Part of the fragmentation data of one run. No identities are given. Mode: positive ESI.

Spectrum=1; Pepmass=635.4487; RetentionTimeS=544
      mass  INTENSITY
  635.4496        100
  633.9230         14
  633.5422         12
  633.4337         47
  594.3494         13
  579.4128         13
  567.3251         13
  551.4797         13
  546.2757         14
  524.3184         23
  523.3322         29
  523.2990         13
  522.3358         15
  521.3333         19
  521.2874         12
  519.9946         18
  514.8920         13
  467.2954         13
  467.1922         13
  422.2685         12
  411.1304         14
  410.2124         14
  394.1983         12
  391.0786         14
  380.4301         15
  377.2495         13
  330.1584         13
  320.2734         14
  296.9827         12
  285.1290         13
  276.9740         19
  242.0753         13
  233.2235         14
  226.9501         51
  171.1004         13
  139.1700         14
//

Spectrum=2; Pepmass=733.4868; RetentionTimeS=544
      mass  INTENSITY
  733.4859        100
  731.4732         11
  731.3951         13
  731.1613         13
  730.5093         13
  702.4686         11
  674.4811         20
  673.4607         14
  619.3049         12
  573.8578         13
  542.0274         15
  507.7673         12
  471.3314         13
  449.2184         21
  394.7478         11
  369.8826         13
  353.1700         17
  309.1792         14
  306.1419         13
  297.1079         13
  280.0950         12
  280.0715         12
  279.0811         37
  236.0987         19
  235.1007         28
  234.0775         11
  226.9539         12
  218.9173         15
  215.1260         12
  205.0853         21
  187.0722         11
  147.0772         13
  143.0880         11
  134.0983         11
  116.9680         14
   77.9594         15
//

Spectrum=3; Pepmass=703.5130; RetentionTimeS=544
      mass  INTENSITY
  703.5164        100
  701.8173         13
  701.4318         21
  700.5813         14
  700.4481         17
  676.3653         13
  667.6609         14
  666.3414         13
  665.3804         13
  664.3317         34
  617.9187         13
  592.3857         18
  591.3862         35
  563.7373         14
  537.4080         13
  513.7861         15
  513.6868         13
  497.3087         13
  479.2593         56
  421.2099         13
  420.8382         15
  392.2801         13
  378.2476         17
  306.1315         12
  294.9332         22
  253.0925         12
  236.2486         17
  227.0938         12
  226.9490         49
  215.1231         12
  194.9567         13
  175.0491         12
  158.9608         21
  111.1189         15
   87.0423         13
   55.8949         12
//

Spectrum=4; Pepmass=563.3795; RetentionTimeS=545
      mass  INTENSITY
  563.3796        100
  561.4476          9
  561.4000         16
  561.3565         19
  561.3160         17
  560.5446         10
  560.5081          8
  560.4576          9
  532.4454          9
  458.4954          7
  399.2013         13
  380.2282         10
  361.3878         10
  358.1411         10
  357.1549         12
  340.3074         10
  324.2215         12
  323.1401          7
  317.1465          8
  311.3178         10
  311.1808          7
  292.1863         10
  291.1937         12
  289.0545          9
  286.1516         15
  282.2766         12
  235.1729         13
  233.9323         13
  226.9498         33
  204.1386         10
  189.1666          7
  184.8877         22
  165.1033         10
  158.9678         14
  142.1609         10
  129.9861         12
//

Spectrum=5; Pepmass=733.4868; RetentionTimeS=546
      mass  INTENSITY
  733.4870        100
  729.4568         10
  676.3787         10
  675.4550         10
  673.5455         10
  673.4714         17
  627.5930         10
  622.4142         11
  622.3698         10
  621.3635         13
  619.4156         12
  576.8738          9
  572.3555         13
  562.4088         10
  561.3310         18
  449.2040         19
  435.1914         11
  332.8792         10
  305.1634         10
  280.0936         10
  279.0863         11
  261.0848         13
  219.1495         10
  217.0820         19
  207.1372         11
  205.1575         10
  205.1119         10
  171.0792         10
  162.0811          9
  161.0945         10
  145.0634         10
  143.0853         10
  123.9377         10
  119.0825         10
  117.0862         10
  105.1419         12
//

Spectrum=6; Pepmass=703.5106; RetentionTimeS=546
      mass  INTENSITY
  703.5077        100
  701.9185         18
  701.4218         19
  701.1273         19
  700.4708         14
  665.4548         18
  665.3839         21
  646.3635         19
  642.4089         14
  635.4559         13
  593.3779         23
  593.3246         15
  592.3832         36
  591.3840         31
  551.3616         16
  496.2428         13
  481.2821         18
  480.2662         27
  479.2650         20
  444.1288         13
  434.5190         13
  423.1842         21
  409.7802         18
  403.2190         13
  383.1633         13
  362.9362         15
  226.9496         70
  207.2124         13
  207.0176         14
  181.0427         13
  174.0573         14
  171.1027         15
  158.9639         15
  133.0467         16
  122.0921         14
   90.9721         14
//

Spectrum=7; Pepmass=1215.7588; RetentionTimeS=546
      mass  INTENSITY
 1215.7504        100
 1213.3579         12
 1200.7930         17
 1116.5911         11
 1072.0959         11
 1055.3025         14
  955.6326         12
  874.3374         20
  779.1018         12
  742.7574         12
  714.7591         16
  701.4018         12
  668.8582         13
  634.9342         13
  631.8385         13
  565.2020         16
  558.8554         14
  549.4051         19
  537.9052         13
  477.8822         12
  476.6777         11
  442.8650         18
  433.0723         11
  430.9211         16
  427.8937         13
  427.1447         13
  371.0962         16
  362.9325         13
  355.0539         17
  341.0377         13
  324.9882         16
  311.9425         18
  281.9410         19
  268.9825         21
  226.9448         14
  179.8983         11
//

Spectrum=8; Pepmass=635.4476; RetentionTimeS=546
      mass  INTENSITY
  635.4459         90
  633.8965         36
  633.4680        100
  633.4278         62
  605.3651         38
  594.5019         33
  537.3883         31
  529.4631         41
  525.3127         39
  523.3985         34
  523.3121         31
  521.3088         69
  443.0158         43
  421.2416         40
  411.1972         43
  375.1948         37
  374.2585         29
  359.1392         33
  350.2441         40
  346.1364         34
  331.2072         40
  301.1261         37
  291.1319         41
  265.9779         31
  256.2205         35
  242.9582         31
  240.9519         32
  226.9526         86
  226.8774         40
  216.0227         28
  197.0766         28
  192.1122         38
  189.0896         28
  188.9500         30
  168.9382         33
  158.9639         45
//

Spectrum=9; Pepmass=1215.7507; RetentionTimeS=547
      mass  INTENSITY
 1215.7544        100
 1213.7465          6
 1211.7433          6
 1206.6284          5
 1197.7673          4
 1168.3639          5
 1162.1605          4
 1157.7543          4
 1045.4266          4
  964.5569          4
  939.5739          4
  892.5705          6
  877.6247          4
  789.6543          4
  782.7507          5
  732.3304          5
  686.4486          5
  679.4370          4
  629.1099          4
  605.9138          6
  601.7809          5
  576.3673          5
  553.3499          4
  551.3851          5
  529.2297          6
  474.8674          5
  447.9184          5
  415.0511          5
  402.7516          7
  355.0996          5
  355.0583          5
  333.9442          7
  297.1124          8
  265.9585          6
  219.1702          6
  197.9717          6
//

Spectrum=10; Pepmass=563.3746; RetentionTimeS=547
      mass  INTENSITY
  563.3734        100
  561.5266         14
  561.4015         31
  560.8146         14
  560.5225         10
  560.2916         18
  537.3515         17
  518.3336         23
  505.3427         13
  502.4073         17
  494.0019         10
  441.2790         14
  398.8545         16
  377.1869         14
  369.1778         15
  368.1880         22
  341.2509         24
  304.7047         12
  277.9150         20
  258.1005         10
  227.9490         17
  227.0274         15
  226.9541         18
  226.8774         16
  209.9115         14
  177.1141         20
  171.0610         16
  158.9693         18
  157.0653         10
  155.1752         20
  141.9661         19
  114.0840         14
//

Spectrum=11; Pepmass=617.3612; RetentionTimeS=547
      mass  INTENSITY
  615.3770         56
  605.9187         62
  596.3976         58
  580.3930         52
  579.3349         52
  577.3321        100
  537.3054         46
  524.6196         49
  508.3449         48
  430.3800         45
  409.1543         86
  393.2062         53
  388.1470         79
  386.8383         49
  381.9176         49
  362.2768         51
  334.0933         48
  331.1312         53
  323.1287         70
  322.0883         48
  318.1852         49
  309.3221         44
  277.0596         54
  275.2635         48
  242.9551         49
  240.9550         54
  230.0151         49
  217.0127         44
  205.1262         45
  188.1219         47
  186.9635         46
  170.9465         48
  168.9295         49
  158.1147         64
   83.0700         47
   69.9614         81
//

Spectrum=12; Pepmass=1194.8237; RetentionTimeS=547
      mass  INTENSITY
  922.1878         18
  921.5508         18
  897.4617         19
  843.5299         36
  841.4160         25
  787.4770         71
  786.3524         39
  785.3519         43
  734.4111         19
  732.4272         35
  731.4116         85
  730.2827         39
  729.5107         18
  729.3001         23
  729.2523         21
  677.3707         18
  676.3569         25
  675.3384         43
  620.2971         29
  619.2940         39
  619.2818         39
  582.1205         18
  564.2316         45
  563.2261         66
  562.1777         23
  527.4637         18
  415.1768         25
  360.0791         23
  343.9477         19
  323.1716         18
  311.1696         24
  284.2149         25
  252.9621         22
  220.1772         35
  219.1708        100
  207.7600         18
//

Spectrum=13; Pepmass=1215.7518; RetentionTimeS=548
      mass  INTENSITY
 1215.7484        100
 1212.5337          6
 1205.3019          5
 1034.6689          6
 1013.3132          7
  900.6047          6
  876.9824          8
  857.6973          6
  811.6696          6
  784.9633          8
  754.4117          6
  744.7391          7
  704.3995          5
  692.6266          6
  684.8019          6
  673.2051          6
  661.7123          5
  605.7817          7
  551.3900          5
  538.7783          5
  537.3794          6
  493.2415          7
  429.1053          7
  393.9171          5
  382.8558          7
  362.9213          6
  359.0300          6
  355.0678          9
  352.8977          6
  280.8928          8
  248.9861          6
  226.9501         12
  221.0779          7
  219.1762          8
  158.9694          6
  157.1252         11
//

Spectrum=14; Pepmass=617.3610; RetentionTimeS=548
      mass  INTENSITY
  614.3358         32
  614.0842         38
  578.3306         46
  577.3142         27
  571.8988         27
  571.0328         34
  523.2349         36
  516.3445         30
  504.3009         32
  503.3091         35
  403.2272         27
  380.2780         27
  344.8676         27
  301.0952         28
  297.0714         26
  292.0362         26
  280.0627         30
  269.0512         26
  267.9260         27
  266.0884         40
  259.1758         37
  252.0861         26
  251.0506         34
  242.9528         28
  240.9606         62
  234.9589         34
  222.9760         28
  220.1792         34
  219.1743        100
  205.1547         40
  195.9299         27
  192.9436         29
  177.1195         26
  163.1168         39
  159.0773         28
  129.9859         28
//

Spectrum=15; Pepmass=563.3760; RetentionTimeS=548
      mass  INTENSITY
  563.3829        100
  561.4891         21
  561.3789         68
  560.3436         20
  558.4512         21
  542.6661         36
  523.4170         18
  523.3851         20
  517.3510         21
  515.3203         24
  485.3036         24
  483.7833         33
  474.7158         30
  431.2519         31
  397.1988         28
  393.2261         28
  376.8739         21
  369.1932         22
  310.3069         22
  293.1086         33
  287.2633         35
  282.2798         21
  280.7961         33
  269.1296         35
  247.7971         19
  233.0316         31
  226.9539         57
  202.1156         24
  192.1813         27
  184.8820         26
  159.9622         31
  158.9642         43
  151.9712         29
  149.1286         21
   75.8975         33
//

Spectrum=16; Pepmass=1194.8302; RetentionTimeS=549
      mass  INTENSITY
  922.6001         33
  899.5984         54
  898.4769         33
  845.4998         25
  842.3953         28
  823.5187         24
  787.4022         23
  785.3563         58
  758.4626         25
  732.4220         48
  731.4205         50
  730.3392         25
  730.2795         35
  729.2812         23
  715.3344         25
  711.2742         25
  686.4802         22
  681.4258         28
  676.3495         40
  675.3516         53
  640.7557         28
  622.8206         23
  620.3409         23
  620.2884         45
  619.2869        100
  602.5724         23
  566.2296         30
  565.2335         29
  564.2327         52
  563.2307         61
  537.3950         60
  415.1824         29
  371.1501         28
  352.8940         24
  226.9483         38
  219.1709         82
//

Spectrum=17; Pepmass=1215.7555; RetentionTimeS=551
      mass  INTENSITY
 1215.7498        100
 1213.6958          5
 1212.4757          5
 1205.1058          4
 1198.9042          4
 1153.4963          5
 1144.6981          4
 1125.5527          4
 1073.7830          5
 1045.6952          4
  999.3821          4
  937.6088          4
  845.5443          4
  785.3577          4
  738.8341          4
  704.4855          5
  703.5046          4
  701.5220          4
  701.3992          4
  685.4205          4
  670.7631          4
  609.8239          4
  603.5633          5
  551.4262          4
  551.3826          4
  517.3182          4
  448.0356          4
  401.9285          4
  395.8345          4
  379.9164          6
  335.1486          4
  249.1331          6
  228.9624          5
  226.9526          9
  137.0712          7
  123.9352          4
//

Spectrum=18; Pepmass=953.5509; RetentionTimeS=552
      mass  INTENSITY
  732.4115         28
  731.4144         22
  730.2892         23
  729.2999         23
  676.3505         46
  675.3359         33
  661.2706         23
  620.3232         56
  619.2725         64
  606.8146         28
  587.3850         27
  569.3419         31
  564.2321         56
  563.2236         69
  538.4169         23
  537.6736         23
  513.2248         27
  506.7746         23
  475.1789         27
  464.1280         30
  459.1672         29
  415.1678         22
  408.9057         24
  345.1922         26
  306.9004         27
  302.9382         26
  205.1318         23
  186.8788         27
  177.1329         31
  164.1059         28
  163.1092        100
  159.0820         25
  150.0606         24
  149.0605         26
  131.1638         32
  107.0482         30
//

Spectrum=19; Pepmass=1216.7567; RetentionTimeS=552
      mass  INTENSITY
 1216.7487        100
 1214.9795          4
 1204.5881          3
 1202.7238          3
 1187.4279          3
 1129.9180          3
 1106.0994          3
 1077.4717          3
 1049.8705          4
  939.8229          3
  938.5887          3
  938.5658          3
  744.7433          4
  714.6094          3
  709.3785          3
  703.4703          3
  699.2467          3
  685.4364          3
  674.3716          3
  648.4002          3
  591.4105          3
  577.5331          3
  552.4271          4
  551.3983          3
  523.7577          3
  488.8169          3
  470.7941          3
  455.1798          3
  409.1675          4
  380.8055          3
  369.2041          5
  349.0193          3
  334.8427          3
  301.2156          3
  226.9538          5
  204.1578          3
//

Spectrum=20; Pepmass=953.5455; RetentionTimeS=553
      mass  INTENSITY
  862.8449         32
  823.4202         33
  794.5324         43
  785.3301         31
  754.5416         36
  731.3942         50
  729.2948         34
  712.2796         40
  711.2931         49
  675.3488        100
  628.9293         39
  619.2848         39
  583.3834         31
  581.7740         47
  564.2354         48
  563.2258         83
  537.3969         37
  514.2584         33
  483.3491         33
  436.1340         33
  415.2169         30
  414.3534         31
  369.1964         39
  366.2042         33
  365.2069         44
  361.8673         31
  353.1739         31
  296.8788         31
  287.1650         36
  247.1343         29
  237.1358         30
  219.0962         32
  180.9408         42
  163.1088         90
  107.0484         79
   59.9878         33
//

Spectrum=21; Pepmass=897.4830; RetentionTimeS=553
      mass  INTENSITY
  895.6021         21
  880.6865         16
  775.5438         16
  755.4946         23
  731.4141         27
  711.2612         22
  685.9733         19
  676.3514         33
  675.3569         32
  666.4814         16
  665.6954         19
  620.2824         34
  619.2881         27
  618.0651         26
  614.5025         14
  572.3977         15
  564.2386         25
  563.2262        100
  537.4016         15
  522.8289         16
  471.2336         21
  467.3154         22
  416.1786         27
  404.1824         21
  393.9955         20
  365.1917         21
  346.7954         20
  316.1891         35
  306.9040         25
  234.1720         17
  226.9431         14
  163.1127         23
  158.9741         20
  149.0554         19
  147.0743         20
  107.0471         38
//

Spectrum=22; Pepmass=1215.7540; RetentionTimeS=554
      mass  INTENSITY
 1215.7446        100
 1211.2697          2
 1199.8461          2
 1199.7900          3
 1197.7648          2
 1184.7535          2
 1176.1234          2
 1123.8837          3
 1074.6829          2
 1062.6484          2
 1055.1647          2
 1038.0752          2
  940.1273          3
  937.5536          3
  913.4184          3
  895.6694          3
  814.8008          2
  781.1239          3
  770.7062          3
  704.5275          2
  620.7147          2
  573.3691          2
  570.3372          2
  538.3936          3
  474.0643          2
  462.7696          2
  437.4232          2
  432.8437          2
  420.2487          2
  392.9410          2
  360.1275          3
  302.9797          2
  301.2119          2
  226.9528          5
  221.0004          2
  106.9474          2
//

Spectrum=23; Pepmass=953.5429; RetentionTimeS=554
      mass  INTENSITY
  732.4059         35
  731.4074         48
  697.4999         25
  684.5555         23
  676.3987         25
  676.3573         62
  675.3509         45
  623.5743         24
  620.2999         36
  620.2645         48
  619.2911         44
  606.6330         31
  582.2490         26
  572.3116         26
  565.2148         43
  565.0684         26
  564.2744         29
  564.2307         79
  563.2271         72
  537.3888         42
  514.2261         25
  513.2833         25
  513.2382         25
  353.1624         26
  351.8955         23
  334.7878         25
  312.1740         23
  297.0603         28
  237.1295         23
  221.1159         33
  163.1097        100
  159.0773         23
  149.0558         27
  147.0742         33
  116.9697         23
  107.0509         29
//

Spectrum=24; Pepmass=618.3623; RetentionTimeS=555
      mass  INTENSITY
  577.3411         20
  571.9734         19
  563.2576         18
  507.2449         22
  478.1945         17
  466.7944         22
  409.9485         18
  409.1487         19
  356.1948         18
  350.1353         19
  349.1862         22
  333.3181         24
  333.1065         21
  289.0905         19
  280.0553         26
  279.8955         22
  261.0437         17
  243.0073         17
  221.1750         22
  221.0862         20
  220.1814         19
  219.1737        100
  216.9770         18
  208.9202         22
  205.1627         17
  203.1436         40
  199.2448         20
  191.1419         20
  188.0860         21
  163.1061         21
  162.9333         25
  144.9600         22
  134.9472         20
  122.9312         19
   75.9060         19
   45.9122         23
//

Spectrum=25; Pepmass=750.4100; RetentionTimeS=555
      mass  INTENSITY
  729.0737         15
  712.3901         13
  711.3785         45
  710.3730         46
  709.3785        100
  709.2501         14
  694.3387         30
  693.9454         16
  693.3533         13
  677.9472         11
  670.8658         11
  662.9604         14
  656.3199         15
  655.2954         13
  648.7138         15
  642.6043         14
  631.1869         14
  603.4603         19
  589.7314         13
  581.2646         18
  578.1736         15
  539.4054         14
  524.0533         14
  498.0435         16
  489.1421         17
  473.1503         13
  457.8202         15
  457.1603         15
  437.3440         16
  413.2719         12
  402.8226         13
  388.1931         16
  350.8769         12
  331.1558         15
  315.0749         24
  290.9717         14
//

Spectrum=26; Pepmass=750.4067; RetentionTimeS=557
      mass  INTENSITY
  748.5604         29
  713.3880         24
  711.3840        100
  710.3838         71
  709.4543         25
  709.3864         82
  694.3125         25
  693.4160         23
  693.3675         26
  693.3186         22
  682.0891         24
  665.4996         25
  632.4226         28
  623.3505         24
  617.0801         36
  604.2086         33
  561.1951         27
  541.8396         22
  538.3842         22
  531.1854         22
  523.2243         39
  498.9678         39
  494.3104         31
  492.8512         27
  491.0676         28
  473.1675         31
  471.1478         26
  463.2062         28
  450.1062         29
  448.1364         27
  319.0051         31
  265.1924         31
  236.1559         23
  218.9487         30
  213.0079         29
  102.0101         33
//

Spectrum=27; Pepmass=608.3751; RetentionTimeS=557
      mass  INTENSITY
  605.8536         15
  605.3882         14
  500.2046         15
  488.7503         22
  481.2548         15
  459.7770         22
  443.1489         15
  422.8026         17
  410.2911         22
  360.6979         15
  357.1684         19
  357.0630         14
  354.1692         14
  353.1606         14
  346.8284         14
  336.1631         15
  335.1488         36
  328.8562         16
  326.8308         21
  322.1340         17
  319.1389         17
  317.1433         37
  248.0691         17
  247.0138         16
  239.0674         15
  221.1750         29
  220.1766         26
  219.1721        100
  214.9106         16
  203.1436         15
  181.9809         14
  155.9419         16
  155.8922         15
  113.0656         18
   75.0294         18
   48.0305         15
//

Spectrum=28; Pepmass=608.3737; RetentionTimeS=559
      mass  INTENSITY
  605.4132         17
  514.2535         16
  508.7930         22
  459.6835         25
  454.8655         16
  431.8465         15
  422.8480         19
  396.9878         16
  391.2032         14
  364.9824         19
  362.8781         17
  357.1499         23
  354.1676         15
  353.1595         31
  339.1517         17
  336.1520         20
  335.1561         62
  318.1364         22
  317.1399         63
  299.0535         16
  273.9141         16
  271.1606         16
  254.9187         17
  250.9366         16
  238.0531         15
  234.9554         22
  221.8595         14
  221.1803         19
  220.1830         29
  219.1759        100
  215.9230         14
  202.9310         15
  164.8113         15
  163.9740         16
  161.1346         19
  101.0235         17
//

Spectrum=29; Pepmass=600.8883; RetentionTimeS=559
      mass  INTENSITY
  598.8782         22
  583.1573         20
  577.7913         23
  561.7427         21
  555.2844         18
  551.7488         21
  545.2693         21
  539.6740         19
  484.8116         18
  483.2702         19
  480.2471         23
  447.3197         26
  442.8560         17
  403.1945         19
  388.3503         31
  387.3781         19
  385.1836         25
  355.8120         19
  332.1819         19
  328.1890         24
  319.1547         19
  319.0445         19
  306.1129         29
  234.9951         23
  233.9284         24
  232.9400         25
  225.1356         19
  220.1906         19
  219.1711        100
  217.8694         22
  214.9175         60
  161.1321         23
  156.8880         30
  140.9928         21
  140.9195         25
   97.9878         24
//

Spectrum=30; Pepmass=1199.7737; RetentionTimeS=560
      mass  INTENSITY
 1199.7681        100
  999.8929         21
  922.5602         18
  901.8107         34
  900.5739         17
  790.4650         21
  677.3339         18
  672.7861         21
  666.4253         19
  622.7902         21
  609.7410         18
  608.7830         18
  558.9116         24
  492.8368         20
  467.8345         19
  465.8232         19
  385.1800         21
  380.8947         17
  361.8638         18
  344.8635         18
  341.8466         23
  301.1329         29
  294.9615         20
  288.9218         23
  286.9527         21
  273.9572         20
  250.9400         18
  242.9953         21
  232.9342         19
  220.9386         21
  220.7552         26
  219.1685         22
  214.9182         19
  158.8814         24
  127.0278         18
   51.0393         20
//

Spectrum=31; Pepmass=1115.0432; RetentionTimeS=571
      mass  INTENSITY
  984.5627          8
  972.9371          7
  943.9457          9
  941.0249         11
  909.6569         10
  848.3073          5
  841.3765          3
  840.1876          6
  833.5372         11
  821.6103          7
  746.6127          7
  732.0707         10
  682.1623         14
  331.2140          4
  315.8492         11
  284.9901         12
  206.0362         16
  196.0319         23
  194.0324        100
  176.0268         13
  174.0098         11
  164.0813          9
  161.9720         16
  158.9741         13
  136.9734         11
   98.0942          8
   85.9406          9
//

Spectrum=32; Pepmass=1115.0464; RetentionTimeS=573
      mass  INTENSITY
  991.7199         11
  952.3847          3
  943.9942         11
  939.0168          7
  926.0703         12
  915.7357          4
  894.5915          6
  888.3931          9
  823.2196          3
  783.5455          6
  614.1813         12
  536.9351         12
  523.9440          4
  474.8056         10
  359.1460         10
  301.0323          6
  243.1252          3
  197.0314         12
  196.0332         24
  195.0333         14
  194.0645          3
  194.0336        100
  192.1008         11
  162.9918         14
  137.9675         11
//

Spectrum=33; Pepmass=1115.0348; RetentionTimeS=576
      mass  INTENSITY
 1051.7965         11
 1034.7089         15
  986.4784          4
  986.4283         11
  943.9922         14
  926.6378          5
  903.7092         13
  855.3748         22
  833.9718         12
  808.7764         14
  803.6335         15
  762.5922         12
  587.7598          9
  533.7333         11
  269.0630          6
  204.0036         14
  196.0286         41
  195.0357         21
  194.1223         19
  194.0347        100
  178.0178         23
  148.9772         18
  107.9644         14
   61.9269         22
//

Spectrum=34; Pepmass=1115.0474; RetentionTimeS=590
      mass  INTENSITY
 1100.7192         18
 1007.7451         11
  943.0733         27
  927.5875         19
  921.9946         17
  893.5700         18
  883.7325         14
  860.0830         20
  852.6566         18
  844.5045          8
  812.2423          5
  765.0051         17
  758.5941         37
  682.9645         37
  654.4414         21
  637.7563         13
  523.4761         30
  494.9182         20
  475.0150         17
  221.9993         34
  206.0394          6
  196.0306         55
  195.8853         12
  195.0345         55
  194.1481          4
  194.0353        100
  192.0165         31
  168.9874         22
  158.1548         13
  107.9587         27
//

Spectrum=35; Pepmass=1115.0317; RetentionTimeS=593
      mass  INTENSITY
 1052.2771         14
 1005.7664         23
  944.0375         23
  922.0139         17
  828.6083         21
  804.5895         19
  794.7004         11
  781.5804         17
  772.6694         35
  752.8419         34
  661.6802         26
  569.7244         30
  552.3146         20
  497.8440         25
  303.2155          6
  202.0077         33
  197.0387         29
  196.0744          6
  196.0334        100
  194.1061         23
  194.0308         75
  192.0137         30
  155.9694         43
  145.0488         17
  144.9961         17
  133.9757         38
   64.0931         25
//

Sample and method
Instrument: maXis
Preparation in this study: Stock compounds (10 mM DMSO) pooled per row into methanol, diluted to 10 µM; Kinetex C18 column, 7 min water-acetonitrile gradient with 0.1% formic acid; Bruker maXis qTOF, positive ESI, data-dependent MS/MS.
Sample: extract: methanol; dose: 10 µM; run type: standard
Project: NIH Pharmacologically Active Library
